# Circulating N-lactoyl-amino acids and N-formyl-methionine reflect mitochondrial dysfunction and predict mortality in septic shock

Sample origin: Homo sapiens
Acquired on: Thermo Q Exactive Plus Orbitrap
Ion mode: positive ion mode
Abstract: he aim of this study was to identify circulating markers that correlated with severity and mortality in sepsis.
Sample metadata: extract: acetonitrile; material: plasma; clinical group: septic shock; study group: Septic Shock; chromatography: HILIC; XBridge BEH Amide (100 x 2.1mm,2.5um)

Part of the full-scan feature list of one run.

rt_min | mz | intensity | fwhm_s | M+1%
5.28 | 192.102 | 1.2e5 | 6 | -
5.28 | 161.038 | 1.2e5 | 7 | -
5.28 | 782.567 | 9.7e4 | 22 | -
5.28 | 249.084 | 9.1e4 | 7 | -
5.28 | 234.133 | 8.9e4 | 4 | -
5.28 | 176.092 | 7.3e4 | 7 | -
5.28 | 279.084 | 7.0e4 | 6 | -
5.28 | 216.123 | 6.7e4 | 17 | -
5.28 | 208.100 | 6.6e4 | 5 | -
5.28 | 133.097 | 6.1e4 | 14 | -
5.28 | 247.079 | 5.6e4 | 7 | -
5.28 | 118.082 | 5.0e4 | 7 | -
5.28 | 243.134 | 3.1e4 | 7 | -
5.30 | 295.129 | 8.5e5 | 6 | 15
5.30 | 307.026 | 2.6e5 | 9 | -
5.30 | 267.109 | 1.5e5 | 5 | -
5.30 | 388.074 | 1.5e5 | 7 | -
5.30 | 125.071 | 1.5e5 | 12 | -
5.30 | 267.120 | 1.4e5 | 6 | -
5.30 | 194.102 | 1.1e5 | 11 | -
5.30 | 313.046 | 1.1e5 | 13 | -
5.30 | 228.098 | 1.0e5 | 6 | -
5.30 | 175.119 | 1.0e5 | 36 | -
5.30 | 432.064 | 9.2e4 | 7 | -
5.30 | 172.072 | 7.6e4 | 24 | -
5.30 | 116.107 | 7.2e4 | 20 | -
5.30 | 306.030 | 6.8e4 | 7 | -
5.30 | 503.278 | 6.4e4 | 4 | -
5.30 | 289.071 | 6.0e4 | 7 | -
5.30 | 196.097 | 5.6e4 | 6 | -
5.30 | 227.139 | 4.2e4 | 7 | -
5.30 | 142.061 | 4.2e4 | 7 | -
5.30 | 315.086 | 4.1e4 | 8 | -
5.30 | 178.035 | 3.6e4 | 9 | -
5.30 | 230.139 | 3.5e4 | 8 | -
5.30 | 138.066 | 3.2e4 | 8 | -
5.32 | 212.999 | 8.0e5 | 8 | 6
5.32 | 233.063 | 7.3e5 | 6 | -
5.32 | 202.068 | 6.2e5 | 8 | -
5.32 | 120.066 | 4.6e5 | 16 | -
5.32 | 381.027 | 3.7e5 | 7 | -
5.32 | 396.038 | 2.8e5 | 6 | -
5.32 | 346.222 | 1.4e5 | 5 | -
5.32 | 349.073 | 1.3e5 | 6 | -
5.32 | 252.143 | 1.1e5 | 7 | -
5.32 | 549.056 | 1.0e5 | 6 | -
5.32 | 254.026 | 8.4e4 | 6 | -
5.32 | 262.090 | 7.3e4 | 6 | -
5.32 | 344.206 | 7.3e4 | 6 | -
5.32 | 175.144 | 5.2e4 | 6 | -
5.32 | 310.131 | 5.2e4 | 5 | -
5.34 | 93.065 | 3.0e5 | 6 | -
5.34 | 403.009 | 2.4e5 | 5 | -
5.34 | 184.058 | 1.0e5 | 7 | -
5.34 | 548.291 | 9.3e4 | 5 | -
5.34 | 247.129 | 8.4e4 | 6 | -
5.34 | 234.981 | 7.8e4 | 6 | -
5.34 | 187.144 | 5.1e4 | 7 | -
5.34 | 178.107 | 4.2e4 | 5 | -
5.34 | 88.022 | 4.2e4 | 10 | -
5.36 | 75.055 | 1.8e5 | 13 | -
5.36 | 159.076 | 1.4e5 | 6 | -
5.36 | 76.076 | 1.0e5 | 10 | -
5.36 | 104.992 | 1.0e5 | 10 | -
5.38 | 143.082 | 8.6e5 | 7 | -
5.38 | 293.063 | 7.9e5 | 4 | -
5.38 | 225.047 | 6.6e5 | 5 | -
5.38 | 160.097 | 5.2e5 | 11 | -
5.38 | 218.043 | 3.0e5 | 5 | -
5.38 | 504.265 | 2.0e5 | 5 | -
5.38 | 375.098 | 1.8e5 | 7 | -
5.38 | 268.052 | 1.6e5 | 4 | -
5.38 | 184.090 | 1.1e5 | 5 | -
5.38 | 230.186 | 1.0e5 | 10 | -
5.38 | 446.135 | 8.4e4 | 7 | -
5.41 | 129.066 | 7.3e5 | 4 | -
5.41 | 481.168 | 2.5e5 | 4 | -
5.41 | 185.999 | 1.8e5 | 5 | -
5.41 | 298.813 | 1.7e5 | 5 | -
5.41 | 460.239 | 1.5e5 | 4 | -
5.41 | 216.868 | 1.5e5 | 5 | -
5.43 | 158.021 | 2.2e5 | 4 | -
5.43 | 162.899 | 2.1e5 | 7 | -
5.43 | 176.128 | 1.4e5 | 7 | -
5.43 | 181.037 | 1.4e5 | 5 | -
5.45 | 412.764 | 4.0e5 | 7 | -
5.45 | 316.785 | 3.2e5 | 5 | -
5.45 | 182.058 | 3.0e5 | 7 | -
5.45 | 242.079 | 1.9e5 | 7 | -
5.45 | 476.743 | 1.9e5 | 5 | -
5.45 | 414.762 | 1.8e5 | 15 | -
5.45 | 191.982 | 1.7e5 | 8 | -
5.45 | 314.845 | 1.5e5 | 5 | -
5.45 | 378.786 | 1.4e5 | 6 | -
5.45 | 279.110 | 9.9e4 | 10 | -
5.45 | 476.762 | 9.5e4 | 6 | -
5.45 | 402.098 | 7.2e4 | 6 | -
5.45 | 390.009 | 7.2e4 | 6 | -
5.45 | 574.720 | 5.6e4 | 5 | -
5.47 | 214.084 | 6.2e5 | 6 | -
